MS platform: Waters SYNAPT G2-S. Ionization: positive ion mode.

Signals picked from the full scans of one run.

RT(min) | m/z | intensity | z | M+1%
13.66 | 409.0604 | 3.1e2 | - | -
13.66 | 290.1768 | 2.7e2 | - | -
13.66 | 223.0091 | 2.3e2 | - | -
13.72 | 383.0612 | 1.3e3 | 1 | 38
13.72 | 690.2026 | 1.2e3 | - | -
13.72 | 418.0454 | 7.3e2 | - | -
13.72 | 419.0443 | 5.8e2 | - | -
13.72 | 351.0886 | 5.4e2 | - | -
13.72 | 363.3089 | 4.4e2 | - | -
13.72 | 634.3228 | 3.0e2 | - | -
13.72 | 414.2673 | 2.4e2 | - | -
13.72 | 107.0859 | 2.2e2 | - | -
13.80 | 180.1023 | 3.9e2 | - | -
13.80 | 149.0960 | 3.4e2 | - | -
13.80 | 247.1787 | 2.9e2 | - | -
13.80 | 801.2459 | 2.6e2 | - | -
13.80 | 140.1077 | 2.3e2 | - | -
13.86 | 132.1018 | 6.1e2 | - | -
13.86 | 356.9883 | 5.8e2 | - | -
13.86 | 457.2655 | 4.5e2 | - | -
13.86 | 401.0333 | 4.2e2 | - | -
13.86 | 332.9513 | 4.0e2 | - | -
13.86 | 371.0998 | 3.3e2 | - | -
13.86 | 495.0209 | 3.2e2 | - | -
13.86 | 235.9137 | 3.1e2 | - | -
13.92 | 216.9284 | 8.0e2 | - | -
13.92 | 357.2105 | 7.0e2 | - | -
13.92 | 195.1225 | 5.6e2 | - | -
13.92 | 181.1588 | 5.2e2 | - | -
13.92 | 198.9181 | 4.7e2 | - | -
13.92 | 174.9721 | 3.9e2 | - | -
13.92 | 479.0482 | 3.9e2 | - | -
14.00 | 173.9887 | 1.1e3 | - | -
14.00 | 194.1176 | 9.6e2 | - | -
14.00 | 184.9929 | 9.2e2 | - | -
14.00 | 219.0500 | 7.3e2 | - | -
14.00 | 402.0717 | 6.0e2 | - | -
14.00 | 512.4133 | 5.1e2 | - | -
14.00 | 290.1730 | 4.2e2 | - | -
14.00 | 162.0255 | 3.0e2 | - | -
14.05 | 240.9648 | 1.0e3 | - | -
14.05 | 283.0107 | 5.6e2 | - | -
14.05 | 429.0831 | 4.1e2 | - | -
14.05 | 323.1976 | 4.1e2 | - | -
14.05 | 240.0010 | 3.6e2 | - | -
14.05 | 187.1447 | 3.5e2 | - | -
14.05 | 196.1335 | 3.0e2 | - | -
14.05 | 198.1867 | 2.9e2 | - | -
14.13 | 307.0469 | 9.4e2 | - | -
14.13 | 154.9828 | 6.8e2 | - | -
14.13 | 220.9911 | 6.8e2 | - | -
14.13 | 375.0970 | 6.5e2 | - | -
14.13 | 241.2355 | 5.7e2 | - | -
14.13 | 403.0726 | 4.8e2 | - | -
14.13 | 187.1263 | 4.0e2 | - | -
14.13 | 328.2090 | 3.9e2 | - | -
14.19 | 206.0358 | 8.6e2 | - | -
14.19 | 236.1637 | 5.4e2 | - | -
14.19 | 115.0867 | 3.8e2 | - | -
14.19 | 239.1498 | 3.7e2 | - | -
14.19 | 125.0597 | 3.6e2 | - | -
14.27 | 296.1697 | 1.1e3 | - | -
14.27 | 376.9964 | 6.0e2 | - | -
14.27 | 133.0978 | 5.6e2 | - | -
14.27 | 334.3371 | 5.3e2 | - | -
14.27 | 375.9984 | 5.1e2 | - | -
14.27 | 154.1229 | 2.3e2 | - | -
14.33 | 265.0011 | 9.4e2 | - | -
14.33 | 158.0928 | 8.1e2 | - | -
14.33 | 401.2365 | 7.4e2 | - | -
14.33 | 176.8751 | 6.0e2 | - | -
14.33 | 359.1252 | 5.6e2 | - | -
14.33 | 217.1061 | 5.0e2 | - | -
14.33 | 157.0424 | 4.4e2 | - | -
14.33 | 178.0046 | 4.0e2 | - | -
14.39 | 143.0155 | 8.0e2 | - | -
14.39 | 158.9588 | 6.7e2 | - | -
14.39 | 751.2387 | 4.3e2 | - | -
14.39 | 154.0862 | 4.2e2 | - | -
14.39 | 239.1462 | 3.6e2 | - | -
14.39 | 130.0867 | 3.2e2 | - | -
14.39 | 752.2278 | 3.1e2 | - | -
14.39 | 714.6349 | 3.0e2 | - | -
14.39 | 175.1324 | 2.7e2 | - | -
14.39 | 136.0620 | 2.6e2 | - | -
14.39 | 182.9836 | 2.6e2 | - | -
14.47 | 265.0348 | 8.2e2 | - | -
14.47 | 429.2393 | 7.8e2 | - | -
14.47 | 358.3021 | 4.4e2 | - | -
14.47 | 710.2060 | 3.8e2 | - | -
14.47 | 495.0221 | 3.7e2 | - | -
14.47 | 427.3868 | 2.9e2 | - | -
14.52 | 155.9781 | 1.1e3 | - | -
14.52 | 195.0138 | 6.1e2 | - | -
14.52 | 228.1708 | 4.0e2 | - | -
14.52 | 348.1543 | 3.0e2 | - | -
14.52 | 264.1955 | 2.9e2 | - | -
14.60 | 205.1547 | 6.6e2 | - | -
14.60 | 358.3057 | 6.5e2 | - | -
14.60 | 171.9773 | 5.0e2 | - | -
14.60 | 360.0269 | 4.9e2 | - | -
14.60 | 446.1338 | 3.5e2 | - | -
14.60 | 325.2109 | 3.5e2 | - | -
14.60 | 489.2913 | 3.3e2 | - | -
14.60 | 177.1280 | 3.3e2 | - | -
14.60 | 141.9661 | 3.0e2 | - | -
14.66 | 404.1758 | 5.0e2 | - | -
14.66 | 324.3246 | 4.6e2 | - | -
14.66 | 181.9985 | 4.2e2 | - | -
14.66 | 164.0920 | 3.7e2 | - | -
14.66 | 367.0635 | 3.7e2 | - | -
14.66 | 163.0750 | 2.4e2 | - | -
14.74 | 193.1314 | 6.4e2 | - | -
14.74 | 309.1871 | 5.5e2 | - | -
14.74 | 249.1952 | 4.4e2 | - | -
14.74 | 165.0882 | 4.4e2 | - | -
14.80 | 298.0227 | 1.0e3 | - | -
14.80 | 383.0564 | 6.7e2 | - | -
14.80 | 223.0447 | 6.0e2 | - | -
14.80 | 160.9015 | 5.5e2 | - | -
14.80 | 135.0804 | 3.6e2 | - | -
14.80 | 354.2841 | 3.5e2 | - | -
14.80 | 257.9549 | 3.2e2 | - | -
14.80 | 161.0963 | 3.0e2 | - | -
14.80 | 254.1399 | 2.9e2 | - | -
14.80 | 452.9746 | 2.9e2 | - | -
14.80 | 258.9158 | 2.7e2 | - | -
14.80 | 168.1126 | 2.0e2 | - | -
14.86 | 316.9779 | 6.8e2 | - | -
14.86 | 163.9883 | 5.0e2 | - | -
14.86 | 722.5191 | 4.5e2 | - | -
14.86 | 170.1167 | 4.5e2 | - | -
14.86 | 225.1597 | 4.2e2 | - | -
14.86 | 479.0498 | 3.7e2 | - | -
14.86 | 332.9526 | 2.9e2 | - | -
14.86 | 161.0598 | 2.1e2 | - | -
14.94 | 279.0118 | 1.0e3 | - | -
14.94 | 242.2835 | 4.4e2 | - | -
14.94 | 476.3070 | 3.2e2 | - | -
14.94 | 477.2985 | 2.3e2 | - | -
14.99 | 264.0387 | 1.4e3 | - | -
14.99 | 245.0270 | 1.3e3 | - | -
14.99 | 228.0899 | 1.1e3 | - | -
14.99 | 307.0482 | 9.8e2 | - | -
14.99 | 265.0016 | 9.2e2 | - | -
14.99 | 157.9615 | 9.1e2 | - | -
14.99 | 200.1274 | 5.1e2 | - | -
14.99 | 280.1900 | 4.9e2 | - | -
14.99 | 462.2889 | 3.5e2 | - | -
14.99 | 309.1930 | 3.1e2 | - | -
14.99 | 252.1234 | 2.9e2 | - | -
15.07 | 280.0955 | 6.4e2 | - | -
15.07 | 283.0129 | 4.3e2 | - | -
15.07 | 129.1023 | 3.7e2 | - | -
15.07 | 208.1330 | 3.2e2 | - | -
15.07 | 556.4436 | 3.0e2 | - | -
15.13 | 103.9557 | 1.2e3 | - | -
15.13 | 227.1832 | 1.1e3 | - | -
15.13 | 143.0136 | 1.0e3 | - | -
15.13 | 361.0215 | 4.4e2 | - | -
15.13 | 170.1292 | 4.4e2 | - | -
15.13 | 489.2868 | 4.1e2 | - | -
15.13 | 164.1279 | 3.2e2 | - | -
15.13 | 154.1237 | 2.2e2 | - | -
15.21 | 105.9538 | 6.8e2 | - | -
15.21 | 212.2372 | 6.5e2 | - | -
15.21 | 225.1955 | 5.2e2 | - | -
15.21 | 252.1951 | 4.7e2 | - | -
15.21 | 179.1293 | 4.0e2 | - | -
15.21 | 253.1927 | 3.2e2 | - | -
15.27 | 239.1499 | 4.9e2 | - | -
15.27 | 608.3833 | 2.2e2 | - | -
15.33 | 458.4714 | 1.1e3 | - | -
15.33 | 210.1567 | 9.9e2 | - | -
15.33 | 419.0375 | 4.5e2 | - | -
15.33 | 209.2014 | 3.3e2 | - | -
15.41 | 371.0664 | 1.2e3 | - | -
15.41 | 268.9969 | 4.9e2 | - | -
15.41 | 751.5312 | 3.4e2 | - | -
15.47 | 192.8882 | 1.3e3 | - | -
15.47 | 430.0872 | 9.0e2 | - | -
15.47 | 144.9822 | 6.4e2 | - | -
15.47 | 816.6620 | 6.1e2 | - | -
15.47 | 153.8601 | 4.9e2 | - | -
15.47 | 290.1736 | 4.5e2 | - | -
15.47 | 351.0948 | 4.3e2 | - | -
15.47 | 487.5063 | 3.9e2 | - | -
15.47 | 701.4086 | 3.6e2 | - | -
15.47 | 281.1861 | 3.4e2 | - | -
15.47 | 441.2960 | 2.8e2 | - | -
15.55 | 194.8864 | 1.2e3 | - | -
15.55 | 515.5309 | 8.5e2 | - | -
15.55 | 343.0109 | 7.5e2 | - | -
15.55 | 325.9867 | 4.6e2 | - | -
15.55 | 759.5755 | 3.9e2 | - | -
15.55 | 251.1763 | 3.8e2 | - | -
15.55 | 445.0826 | 3.4e2 | - | -
15.60 | 343.9933 | 1.3e3 | - | -
15.60 | 297.2168 | 9.5e2 | - | -
15.60 | 223.0634 | 9.2e2 | - | -
